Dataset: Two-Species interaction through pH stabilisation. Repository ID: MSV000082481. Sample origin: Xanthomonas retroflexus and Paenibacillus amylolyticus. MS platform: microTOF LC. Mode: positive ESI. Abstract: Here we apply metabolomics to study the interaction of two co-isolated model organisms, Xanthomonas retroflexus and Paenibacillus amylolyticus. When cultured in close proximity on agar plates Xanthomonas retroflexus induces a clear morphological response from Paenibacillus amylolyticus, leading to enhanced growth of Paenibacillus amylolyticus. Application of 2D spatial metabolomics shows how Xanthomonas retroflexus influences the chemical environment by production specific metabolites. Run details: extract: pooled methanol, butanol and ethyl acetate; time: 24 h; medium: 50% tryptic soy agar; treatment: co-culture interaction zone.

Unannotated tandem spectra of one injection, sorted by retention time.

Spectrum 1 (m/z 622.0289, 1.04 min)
622.0292 Th / 100
540.0049 Th / 16
477.9894 Th / 7
558.0163 Th / 6
475.9899 Th / 5
393.9712 Th / 4
455.9876 Th / 3
331.9539 Th / 3
415.9737 Th / 3
413.9770 Th / 3

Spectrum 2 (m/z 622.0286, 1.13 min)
622.0293 Th / 100
540.0056 Th / 16
477.9858 Th / 6
558.0158 Th / 6
393.9714 Th / 5
475.9930 Th / 4
413.9751 Th / 4
331.9557 Th / 3
455.9887 Th / 3
415.9711 Th / 3

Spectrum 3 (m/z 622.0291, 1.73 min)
622.0298 Th / 100
540.0052 Th / 17
477.9898 Th / 7
558.0156 Th / 7
393.9716 Th / 5
475.9955 Th / 4
455.9902 Th / 3
415.9767 Th / 2
331.9540 Th / 2
351.9634 Th / 2

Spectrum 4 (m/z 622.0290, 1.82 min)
622.0289 Th / 100
540.0041 Th / 22
477.9862 Th / 6
475.9932 Th / 6
558.0139 Th / 5
393.9696 Th / 5
413.9756 Th / 4
541.0013 Th / 3
455.9870 Th / 3
289.9470 Th / 3

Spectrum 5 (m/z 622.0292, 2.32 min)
622.0287 Th / 100
540.0060 Th / 20
558.0180 Th / 7
393.9729 Th / 6
477.9874 Th / 6
475.9910 Th / 4
455.9899 Th / 4
413.9790 Th / 4
331.9560 Th / 4
415.9723 Th / 4

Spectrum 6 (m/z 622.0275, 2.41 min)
622.0315 Th / 100
540.0078 Th / 18
477.9900 Th / 8
558.0169 Th / 5
393.9735 Th / 5
475.9951 Th / 4
413.9771 Th / 4
415.9740 Th / 3
455.9892 Th / 3
331.9594 Th / 3

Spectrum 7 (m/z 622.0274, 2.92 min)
622.0304 Th / 100
540.0054 Th / 21
558.0169 Th / 6
475.9905 Th / 6
477.9923 Th / 6
393.9724 Th / 5
455.9893 Th / 5
289.9475 Th / 4
413.9804 Th / 3
415.9734 Th / 3

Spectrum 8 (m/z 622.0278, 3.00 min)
622.0304 Th / 100
540.0043 Th / 20
477.9901 Th / 7
558.0172 Th / 5
475.9915 Th / 5
331.9550 Th / 4
393.9734 Th / 4
455.9855 Th / 4
415.9730 Th / 4
413.9761 Th / 3

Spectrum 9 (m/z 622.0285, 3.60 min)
622.0298 Th / 100
540.0067 Th / 17
477.9894 Th / 7
393.9727 Th / 6
558.0178 Th / 5
475.9933 Th / 4
413.9778 Th / 3
455.9879 Th / 3
331.9564 Th / 3
541.0132 Th / 3

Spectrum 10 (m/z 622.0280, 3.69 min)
622.0300 Th / 100
540.0063 Th / 20
558.0144 Th / 6
477.9909 Th / 6
393.9734 Th / 4
475.9920 Th / 4
413.9762 Th / 3
455.9868 Th / 2
331.9585 Th / 2
415.9752 Th / 2

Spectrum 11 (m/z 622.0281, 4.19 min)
622.0291 Th / 100
540.0051 Th / 19
477.9844 Th / 7
393.9698 Th / 5
558.0159 Th / 5
413.9793 Th / 4
475.9921 Th / 4
415.9758 Th / 4
541.0048 Th / 3
455.9898 Th / 3

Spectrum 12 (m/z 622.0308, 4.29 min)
622.0316 Th / 100
540.0079 Th / 16
477.9909 Th / 7
558.0141 Th / 5
393.9731 Th / 5
413.9792 Th / 4
475.9954 Th / 4
455.9915 Th / 3
289.9485 Th / 3
331.9575 Th / 3

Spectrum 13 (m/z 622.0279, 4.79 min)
622.0292 Th / 100
540.0058 Th / 19
477.9876 Th / 8
558.0157 Th / 7
393.9698 Th / 7
331.9561 Th / 4
475.9911 Th / 4
455.9854 Th / 3
413.9806 Th / 3
351.9627 Th / 3

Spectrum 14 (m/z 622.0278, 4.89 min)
622.0306 Th / 100
540.0048 Th / 17
477.9881 Th / 8
393.9708 Th / 6
558.0114 Th / 5
455.9897 Th / 4
415.9744 Th / 3
331.9554 Th / 3
413.9763 Th / 3
475.9938 Th / 3

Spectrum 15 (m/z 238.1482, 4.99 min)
178.1271 Th / 100
136.1179 Th / 28
148.0811 Th / 26
119.0912 Th / 12
179.1291 Th / 10
238.1517 Th / 9
120.0936 Th / 5

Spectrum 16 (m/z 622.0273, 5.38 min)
622.0305 Th / 100
540.0052 Th / 17
477.9867 Th / 8
558.0152 Th / 7
393.9711 Th / 5
475.9908 Th / 4
331.9569 Th / 4
413.9749 Th / 3
455.9906 Th / 3
415.9706 Th / 3

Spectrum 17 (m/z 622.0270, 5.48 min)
622.0297 Th / 100
540.0060 Th / 18
477.9881 Th / 8
558.0155 Th / 7
393.9724 Th / 5
475.9924 Th / 4
413.9754 Th / 4
455.9905 Th / 4
289.9457 Th / 3
415.9739 Th / 3

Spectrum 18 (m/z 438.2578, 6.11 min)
297.2479 Th / 100
298.2528 Th / 21
303.1238 Th / 18
266.2581 Th / 15

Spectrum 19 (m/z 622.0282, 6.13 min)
622.0291 Th / 100
540.0062 Th / 20
299.2630 Th / 11
558.0152 Th / 8
393.9691 Th / 7
477.9872 Th / 5
475.9904 Th / 5
413.9726 Th / 5
455.9867 Th / 3
415.9683 Th / 3

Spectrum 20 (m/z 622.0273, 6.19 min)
622.0301 Th / 100
540.0070 Th / 17
299.2597 Th / 7
558.0161 Th / 7
477.9881 Th / 7
393.9740 Th / 6
475.9925 Th / 5
413.9772 Th / 4
331.9570 Th / 3
455.9861 Th / 3

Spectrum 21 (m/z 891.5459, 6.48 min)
311.2605 Th / 100
299.2619 Th / 94
452.2769 Th / 32
440.2788 Th / 28
312.2642 Th / 26
300.2657 Th / 17
422.2673 Th / 17
434.2653 Th / 14
379.2280 Th / 11
280.2661 Th / 7

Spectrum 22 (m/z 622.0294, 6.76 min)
622.0279 Th / 100
540.0046 Th / 18
477.9896 Th / 7
558.0176 Th / 6
331.9562 Th / 4
393.9695 Th / 4
475.9932 Th / 4
455.9855 Th / 4
413.9762 Th / 3
351.9614 Th / 3

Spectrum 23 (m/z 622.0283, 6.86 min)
622.0285 Th / 100
540.0043 Th / 20
477.9887 Th / 7
558.0170 Th / 7
393.9698 Th / 7
455.9886 Th / 5
331.9567 Th / 4
475.9933 Th / 4
415.9742 Th / 4
413.9784 Th / 3

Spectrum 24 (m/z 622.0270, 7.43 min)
622.0288 Th / 100
540.0052 Th / 17
477.9868 Th / 7
558.0161 Th / 6
475.9912 Th / 5
415.9735 Th / 4
331.9572 Th / 4
393.9696 Th / 4
455.9874 Th / 3
413.9747 Th / 3

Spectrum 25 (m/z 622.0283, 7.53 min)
622.0283 Th / 100
540.0071 Th / 23
477.9880 Th / 7
558.0150 Th / 6
393.9702 Th / 5
475.9926 Th / 5
331.9547 Th / 4
413.9751 Th / 4
455.9868 Th / 3
415.9752 Th / 3

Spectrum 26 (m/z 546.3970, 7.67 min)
247.2094 Th / 100
291.2351 Th / 52
121.0732 Th / 28
248.2118 Th / 20
165.0982 Th / 17
292.2370 Th / 17
147.0886 Th / 10
209.1216 Th / 9
133.0947 Th / 8
403.2304 Th / 7

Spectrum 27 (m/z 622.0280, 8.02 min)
622.0295 Th / 100
540.0045 Th / 17
393.9689 Th / 6
558.0168 Th / 6
477.9931 Th / 5
331.9606 Th / 5
475.9930 Th / 4
455.9890 Th / 4
413.9771 Th / 3
415.9767 Th / 2

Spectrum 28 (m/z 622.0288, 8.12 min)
622.0284 Th / 100
540.0058 Th / 22
558.0132 Th / 7
477.9858 Th / 6
393.9707 Th / 6
475.9957 Th / 5
413.9770 Th / 3
331.9609 Th / 3
351.9599 Th / 3
289.9436 Th / 3

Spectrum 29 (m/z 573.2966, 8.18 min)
573.2975 Th / 100
333.0923 Th / 12
443.2322 Th / 9
139.0917 Th / 9
267.1329 Th / 6
196.0983 Th / 5
332.0852 Th / 5
555.2797 Th / 5
405.1133 Th / 4

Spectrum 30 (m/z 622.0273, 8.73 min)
622.0289 Th / 100
540.0067 Th / 18
477.9866 Th / 7
558.0157 Th / 7
393.9710 Th / 6
475.9917 Th / 5
413.9796 Th / 4
415.9738 Th / 4
455.9883 Th / 4
331.9539 Th / 3

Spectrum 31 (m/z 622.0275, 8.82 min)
622.0296 Th / 100
540.0062 Th / 20
477.9820 Th / 8
393.9721 Th / 7
558.0141 Th / 5
413.9812 Th / 5
455.9861 Th / 5
475.9926 Th / 5
415.9784 Th / 4
331.9570 Th / 4

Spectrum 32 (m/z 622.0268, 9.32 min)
622.0283 Th / 100
540.0059 Th / 22
477.9873 Th / 8
558.0128 Th / 7
475.9897 Th / 6
393.9716 Th / 5
351.9652 Th / 4
413.9780 Th / 4
455.9867 Th / 3
331.9550 Th / 3

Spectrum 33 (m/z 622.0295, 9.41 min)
622.0285 Th / 100
540.0052 Th / 24
477.9868 Th / 7
393.9709 Th / 5
475.9901 Th / 5
415.9735 Th / 5
558.0132 Th / 4
413.9745 Th / 4
331.9568 Th / 4
455.9867 Th / 3

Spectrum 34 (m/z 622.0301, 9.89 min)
622.0284 Th / 100
540.0046 Th / 14
393.9707 Th / 7
558.0160 Th / 5
477.9912 Th / 5
481.4251 Th / 4
351.9594 Th / 4
455.9856 Th / 4
413.9785 Th / 4
475.9928 Th / 3

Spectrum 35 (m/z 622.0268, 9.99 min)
622.0307 Th / 100
540.0035 Th / 20
477.9878 Th / 9
558.0146 Th / 7
393.9722 Th / 4
415.9739 Th / 4
413.9752 Th / 4
455.9830 Th / 4
475.9975 Th / 4
481.4262 Th / 3

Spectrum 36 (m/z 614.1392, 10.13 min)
355.0722 Th / 100
285.0143 Th / 81
225.0486 Th / 62
359.0292 Th / 61
299.0645 Th / 60
223.0694 Th / 59
267.0029 Th / 32
341.0201 Th / 31
356.0711 Th / 31
415.0379 Th / 29

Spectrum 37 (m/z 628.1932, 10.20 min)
355.0714 Th / 100
299.0648 Th / 55
285.0141 Th / 41
223.0688 Th / 40
225.0489 Th / 33
356.0724 Th / 30
359.0327 Th / 30
281.0543 Th / 25
267.0026 Th / 18
300.0674 Th / 17

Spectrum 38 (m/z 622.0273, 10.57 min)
622.0289 Th / 100
540.0067 Th / 18
393.9702 Th / 7
475.9882 Th / 6
477.9838 Th / 6
413.9758 Th / 5
331.9579 Th / 4
558.0199 Th / 4
289.9445 Th / 4
455.9846 Th / 3

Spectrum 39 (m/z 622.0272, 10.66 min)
622.0301 Th / 100
540.0049 Th / 16
558.0184 Th / 9
477.9898 Th / 8
393.9738 Th / 6
331.9530 Th / 4
415.9731 Th / 4
475.9944 Th / 3
351.9612 Th / 3
455.9876 Th / 3

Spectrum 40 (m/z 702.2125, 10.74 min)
355.0713 Th / 100
299.0653 Th / 39
359.0298 Th / 36
223.0679 Th / 33
356.0710 Th / 28
285.0125 Th / 24
281.0538 Th / 19
225.0482 Th / 17
357.0691 Th / 17
341.0191 Th / 17

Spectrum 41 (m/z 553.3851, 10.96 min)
553.3891 Th / 100
551.3720 Th / 4

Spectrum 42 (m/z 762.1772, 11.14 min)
400.9863 Th / 100
418.9962 Th / 99
355.0720 Th / 72
299.0654 Th / 69
223.0689 Th / 49
281.0547 Th / 43
489.0552 Th / 39
419.9961 Th / 39
415.0372 Th / 38
149.0517 Th / 38

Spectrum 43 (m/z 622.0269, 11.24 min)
622.0285 Th / 100
540.0073 Th / 18
477.9846 Th / 8
558.0185 Th / 6
455.9833 Th / 6
413.9774 Th / 5
393.9704 Th / 4
331.9563 Th / 4
475.9970 Th / 3
289.9479 Th / 3

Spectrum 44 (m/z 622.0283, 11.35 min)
622.0251 Th / 100
540.0035 Th / 24
477.9843 Th / 8
331.9557 Th / 7
537.3032 Th / 7
475.9953 Th / 6
413.9752 Th / 6
393.9657 Th / 6
289.9449 Th / 5
351.9634 Th / 4

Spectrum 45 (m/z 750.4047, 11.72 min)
709.3802 Th / 100
710.3830 Th / 48
711.3795 Th / 47
712.3810 Th / 16
693.3491 Th / 10

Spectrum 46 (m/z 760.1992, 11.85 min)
355.0707 Th / 100
299.0649 Th / 64
223.0681 Th / 48
281.0540 Th / 35
356.0736 Th / 31
225.0474 Th / 28
285.0131 Th / 27
300.0664 Th / 20
357.0713 Th / 17
359.0283 Th / 17

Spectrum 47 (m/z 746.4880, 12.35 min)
551.3254 Th / 100
495.2657 Th / 84
607.3895 Th / 62
439.2029 Th / 37
552.3301 Th / 28
496.2670 Th / 28
608.3920 Th / 23
663.4509 Th / 13
383.1403 Th / 12
664.4575 Th / 8

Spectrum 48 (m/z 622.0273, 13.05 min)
622.0290 Th / 100
540.0056 Th / 17
477.9904 Th / 6
558.0153 Th / 5
413.9760 Th / 4
475.9869 Th / 4
393.9765 Th / 3
331.9576 Th / 3
455.9900 Th / 3
541.0059 Th / 3

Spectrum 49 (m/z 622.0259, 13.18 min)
622.0302 Th / 100
540.0058 Th / 18
393.9707 Th / 8
477.9875 Th / 8
475.9928 Th / 7
331.9579 Th / 7
558.0239 Th / 6
413.9777 Th / 4
289.9489 Th / 4
290.9265 Th / 3

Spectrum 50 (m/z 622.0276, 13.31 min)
622.0284 Th / 100
540.0040 Th / 18
477.9869 Th / 8
558.0156 Th / 6
393.9726 Th / 5
475.9956 Th / 5
413.9750 Th / 4
455.9873 Th / 4
415.9717 Th / 3
351.9605 Th / 3

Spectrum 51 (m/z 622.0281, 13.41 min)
622.0291 Th / 100
540.0045 Th / 18
558.0157 Th / 7
393.9707 Th / 6
477.9882 Th / 6
475.9904 Th / 5
413.9759 Th / 4
331.9597 Th / 3
415.9712 Th / 3
455.9857 Th / 3

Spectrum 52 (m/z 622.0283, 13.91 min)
622.0295 Th / 100
540.0040 Th / 19
477.9893 Th / 8
558.0165 Th / 6
393.9719 Th / 5
475.9925 Th / 4
455.9863 Th / 4
413.9774 Th / 4
289.9444 Th / 3
331.9557 Th / 2

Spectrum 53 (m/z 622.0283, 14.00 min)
622.0286 Th / 100
540.0031 Th / 17
477.9868 Th / 7
558.0156 Th / 5
393.9718 Th / 5
475.9913 Th / 5
455.9886 Th / 4
413.9788 Th / 3
331.9564 Th / 3
351.9613 Th / 2
